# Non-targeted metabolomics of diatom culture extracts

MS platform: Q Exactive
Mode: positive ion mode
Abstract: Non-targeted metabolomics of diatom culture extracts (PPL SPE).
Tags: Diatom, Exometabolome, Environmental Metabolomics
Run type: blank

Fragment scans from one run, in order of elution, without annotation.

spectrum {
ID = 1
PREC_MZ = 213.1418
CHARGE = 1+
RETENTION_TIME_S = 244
#Mass|Abund
84.960|2
97.066|1
107.086|1
109.102|1
111.081|1
113.017|2
121.101|1
129.048|17
131.027|5
139.075|2
145.043|27
147.022|2
179.100|5
195.131|17
197.111|9
213.142|100
}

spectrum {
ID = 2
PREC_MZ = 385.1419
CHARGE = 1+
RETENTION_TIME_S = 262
#Mass|Abund
80.024|4
93.031|4
95.047|6
97.065|6
109.065|4
117.091|9
118.094|5
121.063|14
121.101|4
123.042|81
123.080|5
125.021|10
137.057|75
138.065|6
139.074|4
155.068|4
164.080|7
165.052|7
177.088|4
179.068|8
179.104|20
181.084|20
183.063|20
193.084|4
195.063|24
195.098|9
197.079|16
213.074|34
223.094|5
237.109|7
253.141|6
255.120|41
281.100|27
299.109|26
311.146|10
385.144|100
}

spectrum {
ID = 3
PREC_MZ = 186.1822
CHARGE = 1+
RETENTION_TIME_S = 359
#Mass|Abund
116.107|39
121.966|8
144.982|3
186.185|100
}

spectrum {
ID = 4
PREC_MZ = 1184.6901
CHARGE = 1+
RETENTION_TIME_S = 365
#Mass|Abund
161.060|47
177.128|5
217.122|100
261.149|14
335.163|5
375.159|5
527.264|7
}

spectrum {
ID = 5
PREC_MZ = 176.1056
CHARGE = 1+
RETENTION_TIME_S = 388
#Mass|Abund
82.053|8
94.053|12
95.061|4
108.069|4
134.071|40
135.079|100
153.090|4
176.106|49
}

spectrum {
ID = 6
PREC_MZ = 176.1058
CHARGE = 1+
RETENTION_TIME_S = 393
#Mass|Abund
82.053|9
94.053|13
95.061|5
108.069|4
134.071|42
135.079|100
176.106|49
}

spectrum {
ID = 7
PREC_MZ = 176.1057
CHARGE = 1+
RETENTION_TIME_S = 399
#Mass|Abund
82.053|9
94.053|13
95.061|4
108.069|4
134.071|45
135.079|100
176.106|46
}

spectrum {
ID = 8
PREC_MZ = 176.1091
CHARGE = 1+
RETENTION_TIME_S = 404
#Mass|Abund
82.053|8
94.053|11
95.061|4
108.069|4
134.071|38
135.079|100
153.090|4
176.106|49
}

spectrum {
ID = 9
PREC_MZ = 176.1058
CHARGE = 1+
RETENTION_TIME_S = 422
#Mass|Abund
82.053|9
93.045|4
94.053|14
95.061|4
108.069|5
134.071|43
135.079|100
153.090|4
176.106|47
}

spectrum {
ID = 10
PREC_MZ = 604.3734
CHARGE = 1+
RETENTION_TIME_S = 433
#Mass|Abund
87.045|33
121.065|15
163.075|11
177.127|100
207.102|59
219.138|7
263.164|65
}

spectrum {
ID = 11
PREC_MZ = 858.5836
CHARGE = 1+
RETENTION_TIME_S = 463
#Mass|Abund
131.086|4
173.133|100
185.133|7
255.211|18
259.154|5
401.268|5
541.353|15
683.468|5
}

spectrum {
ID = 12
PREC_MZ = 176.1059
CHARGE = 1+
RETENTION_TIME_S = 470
#Mass|Abund
82.053|8
94.053|13
95.061|4
108.069|4
134.071|41
135.079|100
153.090|4
176.106|47
}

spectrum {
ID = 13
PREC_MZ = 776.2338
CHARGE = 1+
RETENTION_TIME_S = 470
#Mass|Abund
91.058|50
114.074|6
149.045|10
167.055|25
173.133|5
223.064|29
225.043|23
239.095|6
268.979|7
281.051|10
283.030|5
285.010|65
297.082|12
299.062|87
341.019|5
344.976|5
355.070|100
359.028|59
371.101|33
373.079|9
415.036|6
429.089|25
445.118|7
}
